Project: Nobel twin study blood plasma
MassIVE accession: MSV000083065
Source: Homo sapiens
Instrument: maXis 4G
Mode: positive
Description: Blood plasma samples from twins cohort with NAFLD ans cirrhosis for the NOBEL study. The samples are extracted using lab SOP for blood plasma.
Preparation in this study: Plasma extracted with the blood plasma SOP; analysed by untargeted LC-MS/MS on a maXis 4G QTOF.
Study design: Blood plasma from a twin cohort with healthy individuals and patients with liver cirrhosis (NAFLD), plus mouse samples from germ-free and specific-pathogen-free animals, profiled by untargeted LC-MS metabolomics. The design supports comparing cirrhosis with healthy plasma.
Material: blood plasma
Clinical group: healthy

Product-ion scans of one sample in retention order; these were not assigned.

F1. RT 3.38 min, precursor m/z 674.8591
|Product m/z|int|
|---:|---:|
|86.099|0.093|
|110.075|0.115|
|159.090|0.250|
|166.063|0.093|
|173.130|0.103|
|183.066|0.097|
|197.081|0.093|
|201.128|0.143|
|204.119|0.079|
|212.171|0.097|
|222.052|0.286|
|229.115|0.073|
|235.007|0.097|
|246.110|0.095|
|251.060|0.192|
|269.073|0.079|
|275.119|0.083|
|285.120|0.083|
|298.177|0.101|
|325.208|0.091|
|326.106|0.089|
|329.157|0.278|
|343.178|0.093|
|347.089|0.312|
|402.226|0.087|
|430.225|0.089|
|473.728|0.085|
|500.322|0.075|
|515.512|0.077|
|544.314|0.081|
|546.341|0.083|
|552.789|0.085|
|565.762|0.081|
|618.307|0.095|
|621.071|0.095|
|674.859|1.000|

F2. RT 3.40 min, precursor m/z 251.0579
|Product m/z|int|
|---:|---:|
|81.068|0.031|
|82.072|0.044|
|85.067|0.032|
|127.157|0.045|
|140.046|0.034|
|166.065|0.199|
|167.054|0.069|
|175.132|0.033|
|178.890|0.045|
|187.026|0.034|
|187.077|0.034|
|193.060|0.033|
|194.060|0.189|
|195.060|0.076|
|212.071|0.247|
|222.057|1.000|
|223.057|0.136|
|225.117|0.031|
|251.058|0.472|

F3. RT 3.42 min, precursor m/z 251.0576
|Product m/z|int|
|---:|---:|
|139.053|0.091|
|141.058|0.034|
|166.064|0.138|
|167.047|0.084|
|167.068|0.041|
|194.061|0.191|
|195.064|0.059|
|212.074|0.142|
|222.057|1.000|
|223.061|0.156|
|251.057|0.574|

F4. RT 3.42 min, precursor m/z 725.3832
|Product m/z|int|
|---:|---:|
|140.084|0.134|
|159.091|0.457|
|180.093|0.118|
|201.125|0.157|
|208.822|0.106|
|212.022|0.106|
|212.062|0.111|
|222.055|0.400|
|239.116|0.136|
|251.058|0.425|
|252.064|0.122|
|253.038|0.102|
|257.030|0.102|
|260.205|0.099|
|277.137|0.217|
|279.197|0.099|
|284.188|0.122|
|295.050|0.180|
|299.042|0.104|
|309.180|0.148|
|315.063|0.106|
|329.038|0.104|
|347.086|0.700|
|348.088|0.236|
|352.169|0.136|
|374.156|0.113|
|379.240|0.180|
|385.061|0.102|
|394.719|0.136|
|395.072|0.102|
|395.204|0.099|
|403.056|0.120|
|457.739|0.115|
|525.250|0.102|
|645.350|0.310|
|725.385|1.000|

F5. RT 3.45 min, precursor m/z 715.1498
|Product m/z|int|
|---:|---:|
|222.056|0.089|
|251.060|0.158|
|325.081|0.032|
|347.089|0.269|
|348.091|0.044|
|369.071|1.000|
|370.073|0.123|
|371.072|0.036|
|687.120|0.031|

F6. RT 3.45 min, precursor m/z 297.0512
|Product m/z|int|
|---:|---:|
|97.100|0.079|
|113.043|0.105|
|116.070|0.066|
|123.080|0.059|
|136.994|0.079|
|139.057|0.077|
|143.149|0.088|
|154.122|0.066|
|166.064|0.200|
|166.123|0.173|
|169.004|0.048|
|171.043|0.075|
|179.069|0.136|
|180.983|0.064|
|186.924|0.081|
|194.060|0.134|
|195.064|0.066|
|202.106|0.046|
|205.039|0.101|
|211.126|0.068|
|222.057|1.000|
|223.057|0.215|
|226.049|0.070|
|250.895|0.055|
|251.060|0.752|
|252.062|0.094|
|254.791|0.103|
|255.203|0.050|
|256.063|0.066|
|262.153|0.072|
|265.971|0.055|
|271.144|0.057|
|280.156|0.134|
|285.019|0.050|
|295.130|0.081|
|295.154|0.129|

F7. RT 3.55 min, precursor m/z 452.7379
|Product m/z|int|
|---:|---:|
|120.081|0.247|
|165.091|0.358|
|166.088|0.098|
|166.134|0.079|
|167.121|0.168|
|180.869|0.096|
|184.974|0.098|
|190.098|0.083|
|228.092|0.156|
|232.124|0.079|
|249.954|0.096|
|254.162|0.085|
|261.141|0.135|
|263.136|1.000|
|264.081|0.083|
|264.153|0.210|
|265.139|0.087|
|276.170|0.108|
|279.152|0.081|
|280.046|0.119|
|297.019|0.085|
|312.664|0.200|
|321.672|0.177|
|331.152|0.087|
|355.192|0.081|
|359.042|0.139|
|361.196|0.256|
|367.760|0.083|
|370.209|0.133|
|393.191|0.127|
|409.241|0.096|
|443.732|0.087|
|447.533|0.081|
|450.171|0.108|
|450.244|0.089|
|452.739|0.208|

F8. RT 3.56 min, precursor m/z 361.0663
|Product m/z|int|
|---:|---:|
|80.952|0.138|
|95.084|0.138|
|127.112|0.142|
|130.067|0.199|
|132.100|0.439|
|140.052|0.159|
|145.086|0.195|
|146.057|0.191|
|157.046|0.150|
|167.072|0.171|
|172.084|0.154|
|179.092|0.154|
|181.048|0.163|
|182.033|0.276|
|193.053|1.000|
|194.058|0.394|
|209.046|0.142|
|211.914|0.150|
|213.063|0.138|
|221.048|0.663|
|222.052|0.488|
|227.055|0.281|
|239.119|0.163|
|265.037|0.317|
|273.048|0.154|
|294.758|0.219|
|296.955|0.138|
|299.768|0.175|
|310.713|0.146|
|317.078|0.394|
|321.203|0.159|
|328.210|0.195|
|329.040|0.569|
|343.059|0.772|
|344.052|0.179|
|361.070|0.406|

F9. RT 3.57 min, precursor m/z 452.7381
|Product m/z|int|
|---:|---:|
|86.095|0.051|
|115.087|0.048|
|120.081|0.152|
|132.101|0.033|
|155.083|0.049|
|156.082|0.037|
|157.110|0.035|
|165.090|0.043|
|166.092|0.046|
|185.092|0.042|
|194.128|0.044|
|195.112|0.069|
|209.139|0.036|
|224.089|0.031|
|237.137|0.035|
|254.157|0.052|
|263.140|1.000|
|264.147|0.214|
|274.157|0.038|
|321.667|0.093|
|350.176|0.092|
|356.196|0.055|
|361.192|0.087|
|370.198|0.130|
|370.692|0.079|
|371.206|0.049|
|380.238|0.034|
|408.240|0.047|
|409.230|0.064|
|443.741|0.079|
|452.741|0.085|

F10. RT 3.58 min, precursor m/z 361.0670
|Product m/z|int|
|---:|---:|
|100.075|0.168|
|118.068|0.148|
|151.073|0.131|
|153.059|0.302|
|159.089|0.333|
|163.088|0.141|
|164.049|0.326|
|165.054|0.340|
|165.072|0.196|
|170.024|0.196|
|182.037|0.151|
|193.052|1.000|
|194.048|0.210|
|209.051|0.416|
|211.047|0.131|
|211.121|0.155|
|221.050|0.388|
|239.057|0.251|
|240.064|0.151|
|251.057|0.148|
|251.113|0.144|
|256.058|0.333|
|257.066|0.192|
|263.013|0.134|
|265.037|0.763|
|266.037|0.127|
|280.992|0.131|
|281.027|0.271|
|283.137|0.124|
|312.034|0.141|
|317.070|0.447|
|329.043|0.581|
|342.155|0.217|
|343.052|0.416|
|344.059|0.192|
|361.063|0.491|

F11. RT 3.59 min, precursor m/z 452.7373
|Product m/z|int|
|---:|---:|
|112.088|0.040|
|120.082|0.120|
|127.085|0.036|
|155.083|0.031|
|157.108|0.049|
|165.090|0.045|
|195.115|0.068|
|209.141|0.061|
|237.139|0.044|
|254.161|0.073|
|263.141|1.000|
|264.144|0.169|
|312.665|0.035|
|347.197|0.038|
|350.172|0.120|
|356.197|0.034|
|361.196|0.108|
|370.196|0.063|
|370.702|0.054|
|371.206|0.059|
|408.236|0.070|
|443.727|0.063|
|444.236|0.057|
|452.738|0.207|

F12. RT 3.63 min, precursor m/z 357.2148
|Product m/z|int|
|---:|---:|
|87.046|0.084|
|96.090|0.087|
|112.147|0.087|
|115.069|0.106|
|123.121|0.155|
|143.094|0.213|
|144.064|0.109|
|145.049|0.155|
|147.983|0.087|
|156.106|0.084|
|159.065|0.185|
|165.923|0.098|
|182.085|0.095|
|196.077|0.114|
|202.107|0.229|
|216.122|0.556|
|217.128|0.177|
|227.145|0.093|
|245.148|0.093|
|247.008|0.169|
|250.156|1.000|
|263.163|0.117|
|268.988|0.101|
|269.048|0.095|
|271.105|0.093|
|274.044|0.106|
|275.997|0.093|
|279.034|0.087|
|286.170|0.131|
|296.081|0.142|
|321.136|0.090|
|323.092|0.104|
|324.223|0.101|
|325.206|0.095|
|355.284|0.098|
|357.213|0.433|
